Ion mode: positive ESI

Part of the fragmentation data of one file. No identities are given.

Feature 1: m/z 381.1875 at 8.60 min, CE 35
strong (>30%): 317.199
medium (5-30%): 235.073 254.164 318.141 318.165 318.180 318.202
weak (<5%): 235.088 254.147

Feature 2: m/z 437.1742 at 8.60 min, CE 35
strong (>30%): 168.105 186.116 317.168 339.097 391.150 391.182
medium (5-30%): 186.105 261.167 308.131 317.144 339.071 357.108 419.175 420.161

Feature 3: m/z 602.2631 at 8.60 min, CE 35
strong (>30%): 255.164 255.181 283.177 301.167 301.188 422.178 422.215 513.187 513.236
medium (5-30%): 283.157 351.174 440.188 440.226 441.230

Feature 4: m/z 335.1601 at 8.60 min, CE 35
strong (>30%): 276.094
medium (5-30%): 125.025 192.070 277.097
weak (<5%): 144.104 193.073 209.049 277.076

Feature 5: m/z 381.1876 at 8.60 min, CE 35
strong (>30%): 235.088 254.164 318.165 318.180 318.202
medium (5-30%): 235.073 254.147 271.191 271.209 302.123 302.145 318.141 319.168 363.189

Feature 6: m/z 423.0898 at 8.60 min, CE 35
strong (>30%): 247.058 379.025
medium (5-30%): 199.021 247.094 380.029
weak (<5%): 246.112 247.108 247.144 248.061 361.998 405.003

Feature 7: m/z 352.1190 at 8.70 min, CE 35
strong (>30%): 191.059 272.162 308.117 329.323 334.109
medium (5-30%): 173.048 175.036 176.071 177.053 187.108 199.021 231.043 303.065 326.128

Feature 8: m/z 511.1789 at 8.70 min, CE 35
strong (>30%): 379.136
medium (5-30%): 380.139 422.027 467.093 468.032 470.924
weak (<5%): 274.040 380.016 413.067 431.113 432.003 477.029 488.936 503.277

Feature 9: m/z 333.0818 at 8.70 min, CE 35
strong (>30%): 157.052
medium (5-30%): 202.062 202.074
weak (<5%): 156.105 158.056 314.093 316.094

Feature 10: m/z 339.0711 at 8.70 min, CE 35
strong (>30%): 163.042
weak (<5%): 133.067 161.063 164.074 199.080 281.110

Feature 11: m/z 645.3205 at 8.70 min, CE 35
strong (>30%): 236.165
medium (5-30%): 237.168 470.079 484.062 501.079 547.142 565.960 601.085
weak (<5%): 500.075

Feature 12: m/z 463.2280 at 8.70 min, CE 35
strong (>30%): 449.230 454.715 455.216
medium (5-30%): 259.075 285.119 288.122 370.211 398.203 406.685 419.148 420.100 445.122 449.732 454.223

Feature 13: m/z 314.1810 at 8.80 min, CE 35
strong (>30%): 297.165

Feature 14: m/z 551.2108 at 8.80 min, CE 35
strong (>30%): 287.100
medium (5-30%): 288.103 471.107
weak (<5%): 270.073 309.082 374.980 425.215 453.042 467.098 472.112 489.116 507.210

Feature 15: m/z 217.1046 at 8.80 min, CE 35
strong (>30%): 125.060 143.070 194.974
medium (5-30%): 86.096 97.065 144.081 157.076 158.060 176.001 176.972 198.149 212.985
weak (<5%): 199.111 200.071

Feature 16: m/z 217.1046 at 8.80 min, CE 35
strong (>30%): 199.028
medium (5-30%): 84.081 172.076 174.103 176.071 189.091 189.102 190.086 194.974 198.113 199.111 200.071 200.094 200.128

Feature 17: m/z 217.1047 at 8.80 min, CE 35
strong (>30%): 194.974 212.984 213.007
medium (5-30%): 84.081 84.960 135.003 173.055 174.103 189.082 190.086 194.996 198.113 200.128 203.061

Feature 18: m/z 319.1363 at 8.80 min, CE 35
strong (>30%): 261.060
weak (<5%): 262.021 262.038

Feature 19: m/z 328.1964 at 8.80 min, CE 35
strong (>30%): 199.044 279.152 283.183 298.166
medium (5-30%): 103.040 133.088 199.032 251.118 251.134 251.155 279.132 283.163 298.145 311.179

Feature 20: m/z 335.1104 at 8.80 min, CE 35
strong (>30%): 233.075 255.141
medium (5-30%): 205.102 233.061 247.092 251.070 251.087 256.144 274.032 277.112 290.122 291.120 317.100 318.118

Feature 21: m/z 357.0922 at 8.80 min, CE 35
strong (>30%): 255.050 255.067
medium (5-30%): 255.039 256.071 277.124 281.084 297.163 301.113 301.134 313.067 317.086 317.109 339.066 339.093

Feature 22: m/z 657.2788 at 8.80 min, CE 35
strong (>30%): 422.203 440.214
medium (5-30%): 274.092 292.103 311.171 366.139 412.219 423.207 435.136 441.217 546.168 558.929 566.244 648.273

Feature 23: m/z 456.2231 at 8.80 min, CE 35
strong (>30%): 274.040 280.191 438.212
medium (5-30%): 258.185 280.117 280.154 281.101 281.194 309.081 314.085 337.053 412.072 438.981 450.918

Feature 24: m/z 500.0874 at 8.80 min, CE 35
strong (>30%): 274.040 456.097
medium (5-30%): 259.075 275.047 293.058 319.038 321.076 323.073 337.048 379.186 412.108 457.101
weak (<5%): 277.048 323.048

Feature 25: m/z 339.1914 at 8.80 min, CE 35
strong (>30%): 136.078 280.126
medium (5-30%): 134.098 178.090 196.089 281.109 281.129
weak (<5%): 137.062 137.081 144.104 197.105 238.113 263.098 281.091

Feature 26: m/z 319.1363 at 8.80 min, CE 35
strong (>30%): 261.097
medium (5-30%): 261.102

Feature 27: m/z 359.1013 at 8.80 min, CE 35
strong (>30%): 217.030 235.039 235.055 341.075 341.102
medium (5-30%): 181.011 181.021 182.121 200.036 218.033 218.047 299.053 316.973 342.105

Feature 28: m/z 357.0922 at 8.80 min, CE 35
strong (>30%): 255.050
medium (5-30%): 253.051 255.039 256.070 277.124 281.084 297.163 301.113 301.134 313.067 317.086 317.109 339.066 339.092

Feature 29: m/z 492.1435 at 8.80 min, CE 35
strong (>30%): 316.097
medium (5-30%): 283.139
weak (<5%): 283.119

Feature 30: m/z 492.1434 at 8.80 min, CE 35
strong (>30%): 182.067 317.100 317.124
medium (5-30%): 182.057 282.132 283.119 283.139 459.141 459.181
weak (<5%): 183.069 284.142 432.097 450.108
